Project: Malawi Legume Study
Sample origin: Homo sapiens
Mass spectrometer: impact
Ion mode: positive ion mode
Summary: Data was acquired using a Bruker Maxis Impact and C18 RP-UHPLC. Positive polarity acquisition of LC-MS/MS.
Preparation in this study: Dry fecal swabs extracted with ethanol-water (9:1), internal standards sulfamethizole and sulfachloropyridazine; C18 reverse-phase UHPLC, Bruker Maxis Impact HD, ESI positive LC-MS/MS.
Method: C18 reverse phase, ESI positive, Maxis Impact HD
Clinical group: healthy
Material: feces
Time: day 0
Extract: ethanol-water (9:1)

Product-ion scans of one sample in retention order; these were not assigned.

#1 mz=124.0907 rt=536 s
strong (>30%): 83.0603

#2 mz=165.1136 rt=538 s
strong (>30%): 165.1108 124.0871
medium (5-30%): 148.0876 119.9730 107.0610 83.0620
weak (<5%): 149.0777 145.9547 137.0956 125.0982 125.0825 124.0630 122.0837 108.0638 108.0043 96.0812 84.0682 84.0450 81.0438

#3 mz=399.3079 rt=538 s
strong (>30%): 399.3082
medium (5-30%): 379.3160 353.7967 190.8969 184.8879
weak (<5%): 397.2624 397.1401 368.0005 354.8199 341.1273 340.1405 327.1958 323.1377 297.1557 284.8195 277.2680 267.9041 253.0878 233.0273 104.0063 90.9774 80.9488

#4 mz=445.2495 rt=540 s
strong (>30%): 443.3313
medium (5-30%): 443.2012 399.2214 345.8133 333.1012 320.8728 299.0884 286.2169 277.9409 277.0913 275.1708 259.0262 213.9753 208.9445 201.0648 189.1054 184.8887 182.8797 143.9504 140.9595 101.0679 82.9487

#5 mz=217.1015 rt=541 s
strong (>30%): 217.1050
medium (5-30%): 189.1160 174.1083 174.0878 134.0541 90.9757 82.9545 80.9467
weak (<5%): 199.0971 177.1122 174.9514 148.9322 123.0813

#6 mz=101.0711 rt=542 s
strong (>30%): 101.0707
weak (<5%): 83.0834

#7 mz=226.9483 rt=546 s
strong (>30%): 158.9635 90.9765
medium (5-30%): 161.9667
weak (<5%): 185.9904 181.9742 179.1608 160.0860 157.9760 135.9904 117.9774 102.9543 91.9813

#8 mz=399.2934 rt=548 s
strong (>30%): 397.2247 397.1809 397.1522 315.1602 279.1992 275.0942 271.0081 264.0090 255.1210 253.9275 249.9264 249.0079 226.9524 198.1198 195.0128 184.8940 181.0852 135.0026
medium (5-30%): 337.1702 302.8327 161.0948 87.9768

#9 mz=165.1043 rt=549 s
strong (>30%): 124.0873
medium (5-30%): 148.0853 136.0910 125.0800 107.0621 98.0732 83.0702
weak (<5%): 149.1116 147.0871 147.0656 139.0830 127.0525 123.0645 122.9872 105.0286 84.0425

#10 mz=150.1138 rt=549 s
strong (>30%): 134.0766 133.0995 133.0740 123.0879 110.0914 109.0774 105.0396 91.0543
medium (5-30%): 82.9442

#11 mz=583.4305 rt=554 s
strong (>30%): 581.3986 581.2629 568.5082 565.4045 559.3746 505.8790 458.2844 401.2514 387.2470 346.7845 316.1982 304.9450 267.1021 266.0229 264.2694 263.9592 254.1497 252.8712 238.9989 211.0549 195.9714 177.1159

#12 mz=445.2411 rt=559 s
strong (>30%): 445.2350 443.3375
medium (5-30%): 443.2654 443.2343 442.3375 442.2984 430.3083 400.0473 399.2410 399.1970 389.1721 378.0330 343.1451 335.1030 333.1147 315.0926 311.0136 226.9358 213.9780 104.0090 97.0651
weak (<5%): 137.0961
